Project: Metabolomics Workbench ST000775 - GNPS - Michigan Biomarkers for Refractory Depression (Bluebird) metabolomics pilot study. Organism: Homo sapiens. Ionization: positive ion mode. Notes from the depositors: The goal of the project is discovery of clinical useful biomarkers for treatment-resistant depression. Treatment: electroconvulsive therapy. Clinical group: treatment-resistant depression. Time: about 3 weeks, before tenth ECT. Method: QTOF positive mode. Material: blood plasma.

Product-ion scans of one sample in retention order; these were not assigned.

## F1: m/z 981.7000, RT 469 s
```
184.0740 161
787.6663 999
981.6894 227
```

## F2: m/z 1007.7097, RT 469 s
```
184.0735 137
813.6829 999
1007.7037 237
```

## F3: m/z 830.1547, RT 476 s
```
125.0001 36
184.0739 999
185.0760 265
186.0773 126
441.9820 44
618.0093 60
629.5958 52
652.5921 127
667.6467 54
764.5638 77
764.6005 100
771.6042 58
772.5709 96
772.6108 188
776.5688 29
776.5967 67
776.6117 39
777.5668 29
777.5963 39
778.6356 87
786.5358 39
787.6880 49
790.6094 136
809.6306 39
809.6606 84
810.6685 89
811.6683 49
812.0180 39
813.6716 44
813.7072 59
823.6539 266
823.7030 69
824.6494 263
824.6769 123
827.0537 80
830.1502 125
```

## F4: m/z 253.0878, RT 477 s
```
59.0634 430
88.9380 26
114.9528 23
116.9689 717
134.9790 69
152.9905 25
195.0370 999
253.0899 92
```

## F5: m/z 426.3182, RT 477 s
```
100.1088 7
104.1092 10
118.9157 15
136.9286 8
162.9467 157
180.9556 13
180.9711 25
184.0782 29
222.0228 37
240.0245 22
262.2561 78
264.2646 19
308.2089 25
376.4007 9
380.1695 18
409.3323 10
417.3114 184
426.3186 999
```

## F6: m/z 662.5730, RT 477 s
```
177.1640 18
203.1832 18
271.2446 30
289.2543 74
297.2548 21
313.2755 238
315.2733 42
337.2720 104
339.2895 425
363.2898 246
365.3062 54
367.3233 22
389.3029 161
627.5290 865
644.5935 70
645.5427 587
662.5666 999
```

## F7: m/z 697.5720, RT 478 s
```
59.0606 21
311.2971 96
312.3011 128
369.3451 261
370.3584 79
514.4401 21
535.4933 21
535.5276 84
578.5276 151
580.5318 98
582.5336 514
697.5671 999
```

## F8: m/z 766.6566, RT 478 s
```
184.0720 24
195.0398 10
236.2373 15
250.2548 6
264.2682 105
282.2811 19
341.2948 5
469.3990 13
572.4951 12
574.5969 7
579.5467 7
580.5618 10
581.5545 11
586.5822 37
586.6127 15
588.6055 16
604.5912 40
604.6236 5
604.6396 8
625.5029 26
731.6478 7
766.6533 999
```

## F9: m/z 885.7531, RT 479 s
```
184.0741 137
825.6708 156
826.6614 22
827.6892 999
```

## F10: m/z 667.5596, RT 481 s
```
59.0637 580
295.2049 279
311.2936 883
312.2979 276
339.2837 149
370.3657 104
607.4536 999
607.5284 200
649.6183 207
```

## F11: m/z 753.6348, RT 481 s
```
295.1938 30
321.2109 179
377.2358 47
633.4797 440
634.4705 31
693.4948 999
694.5110 24
```

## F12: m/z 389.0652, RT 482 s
```
116.9685 287
134.9791 44
152.9898 20
195.0365 999
371.0550 221
389.0654 64
```

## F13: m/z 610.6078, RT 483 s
```
59.0640 593
267.0076 104
281.0486 80
311.2437 42
311.2660 126
313.2691 538
337.2727 588
339.2928 303
355.0782 112
370.3716 31
416.2173 65
534.5309 55
552.5764 112
575.4973 999
575.5190 268
577.4995 114
593.4915 232
593.5995 77
```

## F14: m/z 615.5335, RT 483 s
```
313.2730 82
314.2778 229
315.2806 216
316.2814 121
339.2924 65
340.2932 183
341.2962 250
342.2980 139
578.5157 59
579.5248 61
580.5288 999
598.5372 82
```

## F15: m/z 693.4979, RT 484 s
```
59.0627 25
236.2367 15
295.1935 41
313.2099 15
321.2099 186
339.2276 27
377.2382 52
395.2492 10
499.4701 12
558.5604 11
576.5697 74
577.4433 14
594.5718 16
594.5871 14
633.4734 340
658.5832 12
691.3256 13
693.4960 999
```

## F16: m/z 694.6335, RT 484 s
```
100.1134 300
321.2112 27
579.5349 999
634.4799 78
694.6309 683
```

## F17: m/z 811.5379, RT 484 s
```
184.0738 197
217.0183 406
262.2545 66
263.2581 37
613.6103 55
617.5109 999
628.6028 28
630.6130 27
631.6236 183
649.6335 26
752.5870 50
793.6683 557
```

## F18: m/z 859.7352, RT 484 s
```
184.0742 199
801.6842 999
859.7277 207
```

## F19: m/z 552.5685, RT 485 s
```
264.2696 188
268.3006 644
282.2787 49
284.2924 209
286.3134 83
299.3477 61
534.5557 779
535.4901 32
535.5374 55
552.5627 999
```

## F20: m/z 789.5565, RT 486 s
```
116.9684 55
184.0734 893
185.0761 85
186.0775 21
195.0361 999
```

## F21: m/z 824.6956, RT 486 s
```
184.0725 110
640.5993 93
641.5995 525
683.5942 42
764.5874 98
765.5924 999
822.0179 34
```

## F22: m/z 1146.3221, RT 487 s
```
221.0852 10
223.0672 9
267.0036 8
281.0497 25
297.0796 5
341.0215 22
355.0690 121
371.1017 117
429.0881 81
445.1166 80
503.1072 27
503.1303 9
519.1271 10
550.6271 17
551.6214 16
577.1018 6
651.1280 6
823.6670 15
824.6486 12
835.1669 6
835.6678 15
836.1401 12
848.6525 11
849.1536 7
889.2268 8
1111.2872 103
1146.3145 999
```

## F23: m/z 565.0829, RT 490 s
```
116.9687 29
195.0356 273
268.9496 38
295.0037 21
310.9970 42
329.0075 121
353.0481 40
371.0547 999
565.0829 80
```

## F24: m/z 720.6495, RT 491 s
```
59.0626 211
83.0870 75
100.1132 999
184.0726 131
262.2520 51
263.2532 58
320.2054 36
321.2128 77
322.2142 52
579.5310 979
585.5784 33
602.5803 43
603.5922 423
603.6606 23
620.5842 26
621.5814 53
621.6072 66
660.4940 236
718.3267 36
```

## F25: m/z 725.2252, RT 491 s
```
59.0624 167
324.9185 37
327.2372 40
337.0713 40
427.0145 250
445.0273 31
448.9827 31
452.3513 31
531.1671 39
603.0113 74
603.0398 102
621.0425 383
643.5252 999
665.0130 55
665.4645 31
666.4783 50
666.5207 25
725.2260 951
```

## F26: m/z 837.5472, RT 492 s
```
184.0728 27
217.0179 159
643.5253 744
654.6138 473
778.6077 999
```

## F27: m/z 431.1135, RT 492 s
```
116.9684 154
134.9787 48
195.0356 662
237.0823 999
431.1110 82
```

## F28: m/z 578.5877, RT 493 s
```
266.2853 246
268.2980 18
284.2933 36
312.3234 88
312.3492 10
520.5259 10
560.5737 252
561.5096 6
578.5793 999
```

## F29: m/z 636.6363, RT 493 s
```
59.0624 171
85.1022 7
264.2688 68
266.3044 9
282.2835 9
313.2805 40
337.2589 24
337.2789 66
339.2890 195
384.3169 7
572.4582 18
578.5660 18
578.5949 14
601.4897 34
601.5185 180
618.6117 87
618.6418 42
619.5295 72
619.5645 14
634.4938 9
636.6412 999
```

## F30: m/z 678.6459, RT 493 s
```
59.0625 130
95.0853 29
121.1007 28
165.1660 23
245.2267 68
261.2175 49
263.2334 45
263.2451 26
265.2564 33
289.2475 27
377.2899 23
379.2828 840
381.2970 999
383.3141 368
405.2948 28
407.3105 169
433.3293 83
433.3472 65
435.3549 90
461.3576 164
489.3712 35
489.3938 87
491.3997 53
517.4250 126
545.4249 28
545.4575 143
573.4835 144
573.5077 68
579.5933 100
580.5421 76
601.5146 555
643.5245 42
660.6308 52
661.5382 209
661.5707 44
678.6470 954
```

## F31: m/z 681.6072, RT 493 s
```
59.0626 143
427.0062 46
428.0192 21
439.2032 23
440.2036 60
495.2642 62
496.2696 195
551.3306 68
552.3317 264
604.0254 33
607.3859 127
608.3975 349
621.0330 22
622.0551 33
664.4553 999
672.2092 23
```

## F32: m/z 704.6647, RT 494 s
```
59.0625 101
184.0716 96
185.0757 16
264.2597 6
313.2697 9
336.2257 7
369.3656 7
370.3547 18
605.6099 9
628.5858 19
628.6108 40
628.6392 6
646.6096 6
687.4507 7
702.3656 13
702.4180 30
704.6668 999
```

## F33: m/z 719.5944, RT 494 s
```
59.0629 128
184.0737 18
184.0944 9
262.2584 9
319.1789 7
319.1995 46
321.2092 41
339.2175 5
351.2177 8
369.3670 19
578.5263 5
602.5829 76
620.6124 33
659.4822 83
659.5098 34
661.5222 20
719.5897 999
```

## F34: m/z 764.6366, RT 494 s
```
184.0746 117
265.2633 22
385.2678 53
465.3713 51
467.3731 199
491.3756 330
570.3783 24
575.4748 20
575.5021 147
575.5287 41
579.5306 999
579.5854 37
603.5503 33
623.6956 26
647.6111 102
```

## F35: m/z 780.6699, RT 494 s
```
59.0640 24
146.9837 39
164.0088 20
184.0709 123
264.2682 90
339.2824 30
361.2657 25
361.2856 31
389.3076 41
420.3127 17
420.3359 17
467.3909 17
467.4313 21
481.3634 16
481.3973 28
575.5010 36
588.6237 16
597.4531 20
597.4785 125
597.5152 23
600.5973 55
600.6226 26
602.6180 16
617.5813 56
639.5675 27
657.5908 21
720.5036 67
721.4792 294
722.2911 17
727.5464 17
737.5360 50
737.5547 68
745.6234 177
745.6651 44
763.6608 18
780.6619 999
```

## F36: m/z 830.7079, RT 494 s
```
184.0724 305
185.0749 47
264.2674 96
265.2697 52
266.2762 21
282.2777 29
620.6173 52
630.6335 29
631.6166 69
632.6251 276
648.6212 45
649.6245 73
650.6371 577
654.6141 23
668.6479 738
771.4767 32
772.5696 35
772.6153 39
778.5938 42
787.5497 56
812.6810 999
821.6974 21
822.7027 45
823.6529 134
823.6862 96
824.6707 32
```

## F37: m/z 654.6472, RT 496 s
```
59.0624 974
95.0837 65
173.1287 22
179.1948 89
184.0747 135
282.2814 84
311.2865 117
337.0211 152
355.2844 31
356.3159 63
393.0979 132
469.1153 36
525.1782 114
581.2489 774
594.9896 81
609.6024 82
619.5439 83
619.5615 124
619.5886 124
636.6166 209
636.6329 84
637.3035 999
637.3350 363
637.4252 126
637.5837 168
```

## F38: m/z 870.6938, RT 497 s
```
184.0741 113
812.6121 999
837.6753 50
838.6913 27
```

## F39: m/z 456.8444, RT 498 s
```
86.0964 25
93.0722 24
104.1039 32
162.9468 167
180.9541 22
222.0182 43
240.0517 45
264.2551 26
264.2769 97
293.0100 36
314.9839 154
315.0016 66
396.9863 288
397.0145 73
412.3159 34
418.3164 354
418.3524 34
418.8150 106
425.9663 26
426.8159 190
427.3311 999
427.8257 197
427.9756 26
436.3297 52
456.8449 184
```

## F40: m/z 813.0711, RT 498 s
```
184.0730 999
185.0799 36
186.0798 33
264.2770 24
614.6115 29
632.6400 136
750.6021 43
778.5837 22
779.5961 22
787.5978 33
787.6271 33
788.6494 44
794.6949 153
795.6736 77
808.5991 69
809.5761 31
809.6438 148
810.5739 67
810.6027 31
810.6409 44
810.6646 74
811.0483 33
```
